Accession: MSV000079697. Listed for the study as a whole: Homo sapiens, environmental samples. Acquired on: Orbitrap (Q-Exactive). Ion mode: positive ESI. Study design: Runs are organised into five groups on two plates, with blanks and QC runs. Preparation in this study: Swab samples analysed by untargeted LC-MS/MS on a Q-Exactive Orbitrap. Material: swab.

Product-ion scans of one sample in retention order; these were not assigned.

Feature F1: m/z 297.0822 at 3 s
283.0300 / 100%;
266.9987 / 32%;
284.0302 / 30%;
91.0578 / 21%;
281.0563 / 19%;
285.0330 / 11%;
225.0466 / 10%;
283.0017 / 5%;
268.0033 / 5%;
114.9627 / 4%

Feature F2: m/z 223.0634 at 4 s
223.0633 / 100%;
149.0236 / 37%;
89.0612 / 14%;
105.0349 / 11%;
177.0565 / 11%;
95.0867 / 7%;
165.0921 / 6%;
91.0586 / 6%;
109.0658 / 6%;
105.0712 / 5%

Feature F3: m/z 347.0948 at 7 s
287.0582 / 100%;
229.0011 / 54%;
271.0268 / 38%;
288.0601 / 37%;
247.0147 / 11%;
272.0327 / 11%;
289.0593 / 7%;
227.0237 / 7%;
244.2278 / 5%;
75.8895 / 5%

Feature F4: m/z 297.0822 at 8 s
283.0301 / 100%;
266.9987 / 33%;
284.0309 / 29%;
281.0556 / 23%;
91.0579 / 22%;
285.0332 / 11%;
225.0467 / 9%;
268.0036 / 8%;
282.0556 / 8%;
265.0223 / 4%

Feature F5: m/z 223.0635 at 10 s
223.0671 / 100%;
149.0233 / 24%;
95.0868 / 11%;
207.0343 / 11%;
91.0587 / 9%;
177.0563 / 5%;
205.1249 / 5%;
121.1025 / 5%;
137.0973 / 5%;
165.0926 / 4%

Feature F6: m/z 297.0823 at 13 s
283.0300 / 100%;
284.0309 / 31%;
266.9986 / 25%;
91.0578 / 24%;
281.0558 / 24%;
225.0471 / 12%;
285.0324 / 10%;
282.0560 / 8%;
268.0034 / 8%;
265.0242 / 6%

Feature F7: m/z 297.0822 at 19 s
283.0297 / 100%;
284.0304 / 29%;
267.0034 / 23%;
281.0563 / 23%;
91.0579 / 22%;
225.0465 / 10%;
285.0329 / 8%;
268.0036 / 8%;
282.0560 / 8%;
283.0020 / 6%

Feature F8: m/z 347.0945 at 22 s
287.0589 / 100%;
229.0016 / 50%;
271.0319 / 50%;
288.0633 / 30%;
247.0157 / 10%;
227.0251 / 9%;
272.0305 / 9%;
228.8640 / 5%;
207.8839 / 5%;
79.0126 / 5%

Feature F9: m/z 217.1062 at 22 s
217.1045 / 100%;
155.0703 / 82%;
173.0808 / 77%;
111.0456 / 54%;
129.0561 / 22%;
130.0337 / 17%;
202.0802 / 17%;
83.0506 / 17%;
129.0713 / 7%;
89.0611 / 6%

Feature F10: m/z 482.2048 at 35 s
120.0810 / 100%;
166.0863 / 86%;
167.0900 / 10%;
121.0844 / 9%;
228.1237 / 4%

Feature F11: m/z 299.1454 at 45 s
181.0522 / 100%;
151.0407 / 80%;
241.1077 / 75%;
89.0609 / 73%;
281.1375 / 60%;
284.1418 / 47%;
187.0295 / 44%;
283.1714 / 44%;
167.0719 / 39%;
166.0874 / 39%

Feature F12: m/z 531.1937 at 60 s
371.0835 / 100%;
389.0935 / 39%;
372.0863 / 20%;
265.0053 / 15%;
353.0721 / 12%;
390.0963 / 8%;
246.9946 / 7%;
373.0830 / 5%;
371.0406 / 5%;
167.0727 / 4%

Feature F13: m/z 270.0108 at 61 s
265.0051 / 100%;
246.9943 / 41%;
266.0081 / 9%;
247.9977 / 5%;
264.9784 / 5%;
229.0852 / 5%;
183.1155 / 4%;
171.0876 / 4%;
118.0879 / 3%;
270.0127 / 3%

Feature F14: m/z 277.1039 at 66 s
272.0436 / 100%;
149.0235 / 90%;
249.0275 / 79%;
254.0322 / 57%;
259.1183 / 32%;
235.1730 / 29%;
273.0500 / 27%;
255.0363 / 22%;
111.0819 / 15%;
189.0227 / 14%

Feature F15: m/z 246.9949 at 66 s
136.0733 / 100%;
124.0872 / 15%;
187.0991 / 6%;
188.0736 / 6%;
167.1089 / 5%;
246.9986 / 5%;
115.0881 / 5%;
151.0771 / 4%;
99.0455 / 4%;
185.1201 / 4%

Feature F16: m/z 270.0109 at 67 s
265.0052 / 100%;
246.9945 / 44%;
114.0916 / 39%;
266.0128 / 12%;
264.9787 / 5%;
267.0078 / 5%;
103.0404 / 4%;
248.0009 / 4%;
264.9668 / 3%

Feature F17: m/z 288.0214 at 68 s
261.0545 / 100%;
265.0051 / 87%;
279.0650 / 41%;
246.9944 / 32%;
182.1540 / 31%;
182.0538 / 28%;
230.0811 / 19%;
271.1234 / 18%;
135.0443 / 17%;
217.0680 / 16%

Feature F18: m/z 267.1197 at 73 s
209.0817 / 100%;
244.8895 / 93%;
123.0821 / 88%;
109.0659 / 47%;
99.0816 / 46%;
99.0454 / 41%;
95.0500 / 39%;
173.0984 / 39%;
245.0139 / 38%;
249.1505 / 37%

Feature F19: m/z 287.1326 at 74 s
182.0537 / 100%;
287.1321 / 26%;
182.1538 / 16%;
271.1229 / 15%;
96.0434 / 15%;
212.1039 / 14%;
230.0839 / 11%;
265.0091 / 11%;
189.1297 / 10%;
215.0615 / 10%

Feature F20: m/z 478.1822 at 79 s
159.0765 / 100%;
176.1030 / 76%;
303.0913 / 11%;
113.0726 / 10%;
151.0406 / 6%;
115.0875 / 5%;
160.0819 / 4%;
177.1079 / 3%

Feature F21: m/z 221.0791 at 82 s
221.0780 / 100%;
174.0787 / 40%;
104.0531 / 35%;
128.0724 / 25%;
176.0759 / 21%;
163.0773 / 21%;
85.0662 / 19%;
171.1276 / 18%;
163.0414 / 17%;
90.9782 / 17%

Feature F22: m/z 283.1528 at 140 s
283.1516 / 100%;
95.0496 / 48%;
265.1424 / 32%;
99.0445 / 32%;
153.0910 / 23%;
225.1109 / 18%;
109.0664 / 17%;
247.1326 / 16%;
165.0909 / 14%;
183.1016 / 13%

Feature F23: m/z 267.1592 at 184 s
267.1615 / 100%;
99.0445 / 60%;
123.0806 / 54%;
249.1522 / 50%;
183.1015 / 40%;
109.0650 / 40%;
245.0475 / 39%;
95.0860 / 37%;
93.0704 / 37%;
95.0496 / 37%

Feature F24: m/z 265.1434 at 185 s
265.1467 / 100%;
99.0445 / 61%;
109.0651 / 47%;
249.1525 / 45%;
93.0704 / 37%;
123.0806 / 37%;
95.0506 / 34%;
247.1376 / 34%;
205.1255 / 33%;
149.0963 / 30%

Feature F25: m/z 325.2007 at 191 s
325.2038 / 100%;
99.0445 / 94%;
137.0596 / 81%;
109.0651 / 57%;
163.0753 / 55%;
125.0962 / 53%;
123.0805 / 52%;
251.1615 / 49%;
95.0496 / 46%;
107.0859 / 46%

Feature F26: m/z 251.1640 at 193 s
85.0653 / 100%;
99.0444 / 95%;
251.1675 / 92%;
133.1012 / 91%;
93.0703 / 86%;
175.1116 / 83%;
123.0805 / 72%;
125.0962 / 72%;
107.0858 / 70%;
109.0650 / 66%

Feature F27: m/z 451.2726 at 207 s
451.2695 / 100%;
335.1887 / 6%;
433.2607 / 6%;
393.2245 / 6%;
125.0963 / 5%;
99.0445 / 4%;
123.0805 / 4%;
251.1252 / 3%;
109.0663 / 3%;
107.0870 / 3%

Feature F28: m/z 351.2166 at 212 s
351.2143 / 100%;
293.1743 / 30%;
209.1170 / 19%;
183.1018 / 16%;
333.2052 / 15%;
149.0961 / 13%;
99.0445 / 12%;
123.0806 / 12%;
167.1066 / 11%;
107.0871 / 11%

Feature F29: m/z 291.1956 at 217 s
107.0859 / 100%;
123.0807 / 91%;
99.0445 / 89%;
95.0860 / 87%;
109.0651 / 84%;
149.0961 / 79%;
163.1117 / 74%;
119.0859 / 72%;
275.2050 / 70%;
145.1031 / 69%

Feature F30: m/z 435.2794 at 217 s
435.2766 / 100%;
377.2308 / 5%;
335.1819 / 5%;
417.2620 / 5%;
167.0702 / 5%;
125.0963 / 5%;
109.1014 / 4%;
173.1187 / 4%;
107.0858 / 4%;
99.0444 / 3%

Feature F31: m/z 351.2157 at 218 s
351.2206 / 100%;
99.0445 / 38%;
183.1017 / 34%;
209.1169 / 27%;
333.2118 / 27%;
293.1744 / 27%;
125.0963 / 27%;
315.1951 / 23%;
107.0859 / 22%;
101.0601 / 21%

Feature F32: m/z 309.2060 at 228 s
127.1119 / 100%;
291.1948 / 88%;
125.0962 / 85%;
123.0807 / 80%;
99.0445 / 79%;
309.2095 / 77%;
107.0859 / 74%;
109.1015 / 67%;
93.0704 / 56%;
205.1223 / 56%

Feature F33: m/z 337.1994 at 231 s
337.1981 / 100%;
95.0861 / 12%;
109.0652 / 11%;
107.0859 / 10%;
93.0703 / 9%;
125.0961 / 9%;
123.0807 / 9%;
133.1013 / 9%;
99.0445 / 8%;
81.0705 / 8%

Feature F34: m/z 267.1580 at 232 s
267.1565 / 100%;
107.0858 / 19%;
209.1173 / 19%;
99.0445 / 18%;
249.1485 / 18%;
95.0860 / 17%;
123.0806 / 16%;
93.0704 / 15%;
81.0705 / 15%;
121.1013 / 15%

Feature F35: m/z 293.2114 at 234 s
95.0860 / 100%;
107.0859 / 90%;
123.0807 / 89%;
99.0446 / 89%;
93.0704 / 78%;
81.0705 / 78%;
293.2156 / 73%;
127.1120 / 67%;
109.0652 / 67%;
119.0857 / 66%

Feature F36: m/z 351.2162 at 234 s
351.2203 / 100%;
99.0445 / 23%;
95.0860 / 18%;
123.0806 / 17%;
107.0858 / 17%;
109.0652 / 16%;
125.0978 / 15%;
149.0964 / 15%;
333.2108 / 15%;
93.0713 / 14%

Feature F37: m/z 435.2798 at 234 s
435.2777 / 100%;
377.2303 / 9%;
209.0805 / 7%;
167.0701 / 7%;
99.0446 / 7%;
125.0963 / 7%;
95.0861 / 6%;
123.0806 / 6%;
107.0860 / 6%;
149.0596 / 5%

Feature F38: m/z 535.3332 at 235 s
535.3291 / 100%;
137.0598 / 9%;
125.0963 / 7%;
107.0859 / 6%;
309.1664 / 6%;
227.1275 / 6%;
89.0603 / 5%;
251.1252 / 5%;
93.0704 / 5%;
99.0445 / 5%

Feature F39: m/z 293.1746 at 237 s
293.1774 / 100%;
99.0445 / 71%;
107.0859 / 65%;
95.0860 / 57%;
99.0809 / 57%;
123.0806 / 53%;
133.1013 / 47%;
105.0703 / 47%;
147.1169 / 45%;
93.0704 / 45%

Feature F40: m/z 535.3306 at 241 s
535.3284 / 100%;
125.0962 / 9%;
137.0599 / 8%;
309.1655 / 7%;
107.0858 / 6%;
477.2848 / 6%;
517.3157 / 6%;
335.1825 / 6%;
419.2424 / 5%;
95.0496 / 5%

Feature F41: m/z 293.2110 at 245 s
151.1118 / 100%;
209.1172 / 94%;
95.0496 / 78%;
107.0859 / 68%;
95.0861 / 67%;
99.0809 / 62%;
121.1014 / 59%;
123.0807 / 59%;
127.1119 / 57%;
81.0705 / 54%

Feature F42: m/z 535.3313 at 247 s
535.3288 / 100%;
125.0962 / 15%;
99.0444 / 9%;
227.1275 / 9%;
107.0860 / 9%;
355.2115 / 9%;
335.1826 / 8%;
149.0963 / 8%;
137.0597 / 7%;
419.2410 / 7%

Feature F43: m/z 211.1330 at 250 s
149.0598 / 100%;
211.1361 / 85%;
193.1224 / 79%;
111.0444 / 75%;
105.0339 / 62%;
81.0341 / 61%;
95.0496 / 60%;
99.0445 / 60%;
83.0861 / 49%;
81.0705 / 47%

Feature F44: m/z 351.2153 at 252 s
351.2145 / 100%;
95.0860 / 24%;
93.0713 / 20%;
99.0445 / 20%;
125.0963 / 19%;
107.0859 / 17%;
81.0704 / 16%;
109.0653 / 15%;
123.0806 / 14%;
109.1016 / 14%

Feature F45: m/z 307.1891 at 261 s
99.0445 / 100%;
291.2000 / 81%;
95.0859 / 74%;
107.0858 / 72%;
109.0664 / 71%;
123.0807 / 66%;
93.0704 / 58%;
289.1845 / 56%;
99.0810 / 53%;
109.1013 / 49%

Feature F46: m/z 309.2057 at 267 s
99.0445 / 100%;
107.0859 / 88%;
291.2000 / 88%;
95.0859 / 83%;
123.0808 / 78%;
309.2094 / 76%;
93.0704 / 71%;
81.0704 / 70%;
99.0809 / 65%;
109.0651 / 64%

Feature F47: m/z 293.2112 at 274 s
107.0859 / 100%;
125.0963 / 99%;
275.2002 / 77%;
121.1014 / 77%;
177.1636 / 74%;
95.0860 / 73%;
81.0705 / 61%;
93.0704 / 55%;
109.1015 / 54%;
151.1118 / 52%

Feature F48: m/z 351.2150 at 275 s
351.2143 / 100%;
93.0704 / 21%;
81.0705 / 19%;
95.0860 / 18%;
125.0962 / 16%;
109.1016 / 15%;
107.0860 / 14%;
99.0809 / 13%;
121.1015 / 13%;
123.0807 / 13%

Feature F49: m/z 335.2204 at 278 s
335.2191 / 100%;
125.0964 / 24%;
107.0858 / 23%;
95.0861 / 19%;
151.1118 / 19%;
93.0704 / 19%;
109.1015 / 17%;
123.0806 / 17%;
119.0871 / 16%;
81.0712 / 16%

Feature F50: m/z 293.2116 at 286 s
99.0809 / 100%;
151.1117 / 83%;
99.0445 / 81%;
95.0860 / 78%;
277.2207 / 74%;
81.0705 / 73%;
107.0858 / 71%;
293.2153 / 70%;
109.1015 / 62%;
121.1014 / 60%

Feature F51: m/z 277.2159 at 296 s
93.0704 / 100%;
81.0705 / 93%;
95.0861 / 85%;
181.1223 / 80%;
107.0859 / 78%;
135.1169 / 71%;
149.0234 / 68%;
109.1015 / 66%;
121.1014 / 64%;
105.0703 / 53%

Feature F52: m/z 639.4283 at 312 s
95.0860 / 100%;
109.1015 / 94%;
107.0859 / 85%;
137.1325 / 79%;
125.0962 / 71%;
93.0703 / 68%;
81.0705 / 66%;
623.4345 / 62%;
121.1013 / 61%;
639.4329 / 59%

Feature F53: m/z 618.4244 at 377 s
538.4671 / 100%;
89.0613 / 78%;
133.0879 / 59%;
493.4098 / 51%;
539.4717 / 43%;
177.1152 / 23%;
283.1808 / 21%;
494.4368 / 20%;
523.4210 / 18%;
85.1028 / 14%

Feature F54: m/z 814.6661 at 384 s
131.1067 / 100%;
89.0612 / 25%;
203.1642 / 24%;
149.1191 / 22%;
145.1245 / 21%;
221.1777 / 11%;
447.3558 / 8%;
117.0925 / 8%;
109.1025 / 7%;
132.1117 / 7%

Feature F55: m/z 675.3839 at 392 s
226.8997 / 100%;
98.9846 / 23%;
146.9333 / 17%;
596.5054 / 6%;
89.0611 / 5%;
228.8998 / 5%;
555.4297 / 4%;
226.8786 / 4%;
485.3896 / 4%;
85.0772 / 4%

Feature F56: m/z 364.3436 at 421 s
89.0602 / 100%;
151.0965 / 84%;
133.0878 / 33%;
303.2371 / 24%;
85.1025 / 22%;
319.2277 / 22%;
110.0724 / 11%;
97.1025 / 11%;
257.2290 / 9%;
87.0451 / 9%

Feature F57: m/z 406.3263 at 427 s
360.3231 / 100%;
406.3288 / 95%;
89.0611 / 59%;
87.0446 / 46%;
361.3342 / 32%;
195.1252 / 28%;
133.0875 / 23%;
391.3499 / 19%;
175.0984 / 19%;
85.1024 / 10%

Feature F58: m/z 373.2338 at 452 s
327.2267 / 100%;
90.9771 / 69%;
328.2294 / 29%;
373.2381 / 21%;
327.1919 / 5%;
236.8426 / 3%

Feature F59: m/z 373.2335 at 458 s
327.2271 / 100%;
90.9771 / 72%;
328.2298 / 24%;
373.2370 / 23%;
327.1932 / 7%;
81.0710 / 4%

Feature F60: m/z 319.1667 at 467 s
319.1662 / 100%;
184.8888 / 50%;
252.8762 / 6%;
90.9772 / 4%;
274.8598 / 3%;
278.1438 / 2%;
149.0730 / 2%;
80.9491 / 2%;
184.8660 / 2%;
213.1162 / 2%

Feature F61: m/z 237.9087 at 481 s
237.9086 / 100%;
105.0338 / 90%;
213.9223 / 81%;
163.0752 / 79%;
84.9603 / 73%;
89.0612 / 61%;
133.0876 / 35%;
216.8942 / 27%;
90.9779 / 26%;
210.9233 / 15%

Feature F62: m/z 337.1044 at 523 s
337.1051 / 100%;
315.8896 / 11%;
119.6882 / 7%;
114.3440 / 7%;
98.0574 / 7%;
100.3483 / 6%;
113.3151 / 6%;
88.1577 / 6%;
82.4121 / 5%

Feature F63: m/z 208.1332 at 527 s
149.0598 / 100%;
208.1365 / 75%;
203.9384 / 66%;
185.9274 / 26%;
86.0615 / 23%;
192.1049 / 22%;
149.0716 / 18%;
84.9610 / 17%;
121.0665 / 17%;
184.9722 / 16%
